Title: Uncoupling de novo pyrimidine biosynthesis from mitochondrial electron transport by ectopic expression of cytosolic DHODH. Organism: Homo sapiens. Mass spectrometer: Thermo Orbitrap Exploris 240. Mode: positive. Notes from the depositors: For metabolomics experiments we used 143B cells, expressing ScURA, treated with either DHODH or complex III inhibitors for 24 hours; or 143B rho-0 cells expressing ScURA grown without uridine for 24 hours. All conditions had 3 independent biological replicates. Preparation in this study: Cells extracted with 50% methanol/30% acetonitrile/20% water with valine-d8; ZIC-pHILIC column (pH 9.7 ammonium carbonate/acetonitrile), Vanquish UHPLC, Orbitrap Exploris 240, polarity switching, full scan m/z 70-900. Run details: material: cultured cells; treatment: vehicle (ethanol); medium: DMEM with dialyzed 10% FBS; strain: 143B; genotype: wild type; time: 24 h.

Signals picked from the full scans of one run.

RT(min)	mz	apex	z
1.57	260.149	4.5e5	-
1.57	160.133	4.3e5	-
1.57	194.081	4.3e5	-
1.57	192.069	3.9e5	-
1.57	169.086	3.6e5	-
1.57	204.123	3.3e5	-
1.57	152.107	3.1e5	-
1.57	267.145	3.1e5	-
1.57	214.144	3.0e5	-
1.57	226.107	2.9e5	-
1.57	182.118	2.8e5	-
1.57	212.128	2.7e5	-
1.57	210.110	2.5e5	-
1.57	214.107	2.5e5	-
1.57	367.173	2.5e5	-
1.57	823.954	2.5e5	-
1.57	225.124	2.4e5	-
1.57	129.055	2.3e5	-
1.57	216.123	2.2e5	-
1.57	187.096	1.9e5	-
1.57	257.150	1.9e5	-
1.57	144.982	1.9e5	-
1.57	147.065	1.8e5	-
1.57	824.021	1.7e5	-
1.57	166.086	1.7e5	-
1.57	210.113	1.6e5	-
1.57	221.096	1.5e5	-
1.57	248.149	1.5e5	-
1.57	298.186	1.4e5	-
1.57	274.274	1.4e5	-
1.57	179.070	1.3e5	-
1.57	160.112	1.3e5	-
1.57	208.133	1.2e5	-
1.59	388.197	1.0e6	-
1.59	194.118	7.2e5	-
1.59	189.123	5.8e5	-
1.59	882.593	5.0e5	-
1.59	158.096	3.8e5	-
1.59	209.102	3.3e5	-
1.59	882.521	3.2e5	-
